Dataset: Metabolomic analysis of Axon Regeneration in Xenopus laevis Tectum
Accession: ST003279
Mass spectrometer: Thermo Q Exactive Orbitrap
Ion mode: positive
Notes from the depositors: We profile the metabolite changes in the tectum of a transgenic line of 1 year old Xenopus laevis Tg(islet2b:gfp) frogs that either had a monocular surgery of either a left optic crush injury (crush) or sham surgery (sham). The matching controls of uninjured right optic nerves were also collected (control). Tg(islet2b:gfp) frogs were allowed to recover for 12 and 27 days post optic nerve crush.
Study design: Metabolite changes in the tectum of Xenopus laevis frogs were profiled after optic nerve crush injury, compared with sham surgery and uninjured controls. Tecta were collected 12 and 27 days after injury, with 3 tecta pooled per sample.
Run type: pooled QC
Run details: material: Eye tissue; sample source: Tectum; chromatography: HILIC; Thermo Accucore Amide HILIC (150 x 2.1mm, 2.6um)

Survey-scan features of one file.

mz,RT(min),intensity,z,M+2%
123.0789,1.97,2.4e5,-,-
69.0452,1.97,2.3e5,-,-
625.3897,1.97,2.2e5,-,-
405.2595,1.97,2.2e5,-,-
330.3141,1.97,2.2e5,-,-
504.3357,1.97,1.9e5,-,-
115.1229,1.97,1.9e5,-,-
630.3158,1.97,1.8e5,-,-
460.3096,1.97,1.8e5,-,-
484.3826,1.97,1.8e5,-,-
387.0856,1.97,1.8e5,-,-
566.3615,1.97,1.8e5,-,-
255.1557,1.97,1.7e5,-,-
424.3616,1.97,1.6e5,-,-
283.1740,1.97,1.5e5,-,-
480.2884,1.97,1.5e5,-,-
254.2832,1.97,1.5e5,-,-
498.3980,1.97,1.4e5,-,-
796.5387,1.97,1.4e5,1,-
556.4401,1.97,1.4e5,-,-
482.2634,1.97,1.4e5,-,-
274.1696,1.97,1.3e5,-,-
462.2404,1.97,1.3e5,-,-
410.3461,1.97,1.3e5,-,-
547.3587,1.97,1.3e5,-,-
659.5809,1.97,1.3e5,-,-
280.2989,1.97,1.3e5,-,-
337.1450,2.04,5.8e5,-,-
240.1796,2.04,3.1e5,-,-
215.1247,2.04,2.6e5,-,-
692.4037,2.04,2.3e5,1,-
173.0779,2.04,1.8e5,-,-
139.0498,2.04,1.6e5,-,-
123.0551,2.04,1.4e5,-,-
560.3257,2.04,1.3e5,-,-
263.0879,2.05,1.6e6,-,-
282.3145,2.05,1.6e6,-,-
217.1039,2.05,1.5e6,1,-
305.1558,2.05,1.4e6,1,-
352.1811,2.05,1.4e6,1,-
